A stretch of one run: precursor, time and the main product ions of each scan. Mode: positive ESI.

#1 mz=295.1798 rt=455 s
very strong, above 50% of base peak | 168.1013
strong, 15-50% | 165.0768,167.0401,179.1326,207.0741,224.0764,263.1516,277.1112
medium, 4-15% | 109.1117,137.0799,154.9808,169.0695,189.0225,193.0655,203.1073,208.0836,221.1400,276.1507

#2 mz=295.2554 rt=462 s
very strong, above 50% of base peak | 183.0350,207.0715,275.1722,276.1747,277.1611
strong, 15-50% | 109.1224,137.1168,155.0986,175.1119,179.1430,189.1257,193.0827,208.1199,209.0790,224.0858,248.0842,249.1491,261.1318

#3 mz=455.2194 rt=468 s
very strong, above 50% of base peak | 437.2274
strong, 15-50% | 283.1453,419.2457,435.2220,436.2299,438.2345
medium, 4-15% | 237.1463,253.1103,257.1462,263.1238,265.1275,279.1230,281.1017,282.1390,284.1605,342.1609,417.2414,420.2709

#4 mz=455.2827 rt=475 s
very strong, above 50% of base peak | 437.2477
strong, 15-50% | 417.2244,419.1983,435.2084,436.2898,438.2463
medium, 4-15% | 265.2507,279.1113,281.1542,283.0903,299.1863,300.1626,301.1603,393.1946,401.2784,407.2270,418.1147,420.2303

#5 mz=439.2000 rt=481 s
very strong, above 50% of base peak | 285.1456
strong, 15-50% | 267.1753,283.1561,284.1750,286.1364,419.2245,421.2428
medium, 4-15% | 155.1125,263.1207,265.1465,268.1608,281.0874,307.1619,391.2054,393.2506,403.2833,420.2683,422.2554

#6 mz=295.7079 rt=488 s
very strong, above 50% of base peak | 181.0867,184.0427,189.0628,277.1714
strong, 15-50% | 147.0614,185.1101,207.0685,217.0836,278.1638
medium, 4-15% | 109.1412,141.0149,171.1437,175.1359,197.0220,203.0536,225.0373,235.0970,245.1266

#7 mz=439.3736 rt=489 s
very strong, above 50% of base peak | 267.0986,284.1703,285.1753,403.2378,419.2391,421.2385
strong, 15-50% | 263.1549,265.1335,283.1389,286.1389,293.1736,375.1976,404.1905,420.2032,422.2308
medium, 4-15% | 266.1408,391.1609,401.2088

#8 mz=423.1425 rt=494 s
very strong, above 50% of base peak | 403.2028,405.2579
strong, 15-50% | 249.0698,265.1343,266.0453,267.1484,404.2700,406.2635
medium, 4-15% | 223.0114,247.1519,269.2197,295.0835,323.0949,333.1347,351.1634,353.2051,365.0900,387.1656

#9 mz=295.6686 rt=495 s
very strong, above 50% of base peak | 277.1298
strong, 15-50% | 109.1153,121.1240,133.1115,137.1748,151.0423,167.9911,175.0797,181.1261,184.0448,189.0677,207.2209,221.1050,276.1335
medium, 4-15% | 138.1117,168.9397,185.1147,278.2032

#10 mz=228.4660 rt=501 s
very strong, above 50% of base peak | 185.9905,209.1689,217.2101
strong, 15-50% | 152.0794,186.8969,198.9895,226.1207
medium, 4-15% | 191.0826,195.1424,204.9285,226.8250

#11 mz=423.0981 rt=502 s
very strong, above 50% of base peak | 403.2475,405.2361
strong, 15-50% | 249.1169,265.1069,267.1805,307.1993,347.2109,404.1990,406.2579
medium, 4-15% | 237.1300,247.1138,251.1682,259.1669,268.1710,277.1401,291.1489,353.2260,387.1987

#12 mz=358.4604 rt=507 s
very strong, above 50% of base peak | 330.2405,340.1937
strong, 15-50% | 298.1792,316.1542,341.1781
medium, 4-15% | 187.1402,190.1258,194.0826,205.1169,206.1190,230.1358,253.2318,270.1953,271.1600,284.1524,299.1913,312.2269,331.2962

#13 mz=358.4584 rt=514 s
very strong, above 50% of base peak | 340.1995
strong, 15-50% | 330.2377,341.2073
medium, 4-15% | 205.1043,206.0914,220.1436,222.1538,230.1677,243.1852,246.1328,270.1144,284.1305,298.1364,316.1385,331.1486

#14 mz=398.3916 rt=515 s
very strong, above 50% of base peak | 380.1881
strong, 15-50% | 119.1516,381.1910
medium, 4-15% | 263.1690,361.1940,379.1804

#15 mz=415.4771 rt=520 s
very strong, above 50% of base peak | 119.1100
strong, 15-50% | 133.0641,295.1035
medium, 4-15% | 117.0897,120.1018,127.0417,247.0302,259.0118,277.0643,280.1044,397.1466

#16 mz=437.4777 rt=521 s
very strong, above 50% of base peak | 283.1412
strong, 15-50% | 284.1243
medium, 4-15% | 281.1389,285.1514,303.0599,401.1738,419.1753,421.2796

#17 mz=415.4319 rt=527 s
very strong, above 50% of base peak | 119.1256
strong, 15-50% | 133.1268,277.1023,295.0217,397.2157
medium, 4-15% | 120.1467,127.0737,145.0413,247.0853,253.1403,271.1507,279.0466,289.0763,297.0692,371.1228,396.2088,398.2230,399.1324

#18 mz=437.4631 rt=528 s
very strong, above 50% of base peak | 419.2464
strong, 15-50% | 263.0938,265.1167,281.1036,283.1785,303.0612,393.2167,401.2242,417.2018,418.1780,420.2561
medium, 4-15% | 237.0733,253.1671,279.0718,282.1686,284.1458,375.2422,394.1768

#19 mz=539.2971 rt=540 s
very strong, above 50% of base peak | 521.2371
strong, 15-50% | 367.1726,522.2404
medium, 4-15% | 349.1487,366.2275,368.1783,461.2329,477.2989,479.2616,503.2193,523.2913

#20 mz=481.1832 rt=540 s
very strong, above 50% of base peak | 421.2114,463.2138
strong, 15-50% | 267.1469,285.1683,327.1702,403.2166,422.2755,439.3018
medium, 4-15% | 239.1094,265.1175,268.1492,309.1301,326.1044,385.2157,404.2282,419.2716,461.2917,464.2567

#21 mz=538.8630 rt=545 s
very strong, above 50% of base peak | 519.2338
strong, 15-50% | 520.2312,521.2213
medium, 4-15% | 367.1643,381.1519,441.2094,459.2146,460.1871,475.2988,477.1681,478.2090,517.1764,518.1796,522.2526

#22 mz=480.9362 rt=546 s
very strong, above 50% of base peak | 267.1464,419.2268,421.2134,461.1962,463.2011
strong, 15-50% | 247.1139,265.1788,307.1298,325.1487,326.1265,327.1368,380.2463,401.2101,403.2516,437.2483,462.2447,464.2947
medium, 4-15% | 422.3050

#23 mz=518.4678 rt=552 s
very strong, above 50% of base peak | 500.2762
strong, 15-50% | 184.0779,501.2539

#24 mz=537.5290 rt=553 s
very strong, above 50% of base peak | 443.2489,519.2421,521.2102
strong, 15-50% | 441.1602,459.2558,461.1967,477.1549,479.1957,518.2679,520.2369
medium, 4-15% | 367.1949,427.3116,439.1769,442.2002,478.2352,490.1693,492.0192,503.2460

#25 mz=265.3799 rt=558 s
very strong, above 50% of base peak | 135.1025,149.1385,153.0708,167.1334,177.0892,194.0240,195.0210
strong, 15-50% | 107.1196,109.1253,110.9998,133.1377,145.0846,151.1335,155.1004,159.1010,163.0677,173.0712,191.1412

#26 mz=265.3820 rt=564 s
very strong, above 50% of base peak | 121.1228,135.1197,167.0438,177.0214,194.0882
strong, 15-50% | 107.1326,137.1387,145.1416,149.1099,153.0985,155.0641,159.0638,163.1087,173.1274,191.1503,195.0519,219.1025,247.1341

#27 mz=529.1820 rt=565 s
very strong, above 50% of base peak | 265.1736
strong, 15-50% | 509.1642,511.2868
medium, 4-15% | 266.1270,351.3070,394.1852,449.2818,451.2318,469.2610,482.0466,483.2422,491.2257,493.1704,509.3900,510.2433,512.2810,518.1641,519.4078

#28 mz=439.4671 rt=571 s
very strong, above 50% of base peak | 267.1600,285.1561
strong, 15-50% | 265.1238,268.1645,283.1581,284.1660,403.2130,421.2554
medium, 4-15% | 209.1074,223.1852,225.1280,266.1918,286.1411,291.1168,293.1697,385.1999,404.1897,422.3051

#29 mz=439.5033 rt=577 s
very strong, above 50% of base peak | 267.1726,284.1461,285.1575,421.2190
strong, 15-50% | 265.1585,268.1905,283.1323,286.1475,403.2556,422.2433
medium, 4-15% | 209.1810,227.1093,249.1929,293.1691,367.1607,385.1757,394.1657,423.2695

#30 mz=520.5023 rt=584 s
very strong, above 50% of base peak | 502.3087
strong, 15-50% | 184.0619,503.2858
medium, 4-15% | 461.2184

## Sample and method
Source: Fungi
Instrument: amaZon X
Preparation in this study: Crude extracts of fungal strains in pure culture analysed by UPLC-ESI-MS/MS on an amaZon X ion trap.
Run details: material: crude extract of pure fungal culture; method: UPLC-ESI-MS/MS, amaZon X; setting: root endosphere isolate
Project: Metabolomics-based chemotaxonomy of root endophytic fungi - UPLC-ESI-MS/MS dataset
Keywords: Endophytes, Fungi
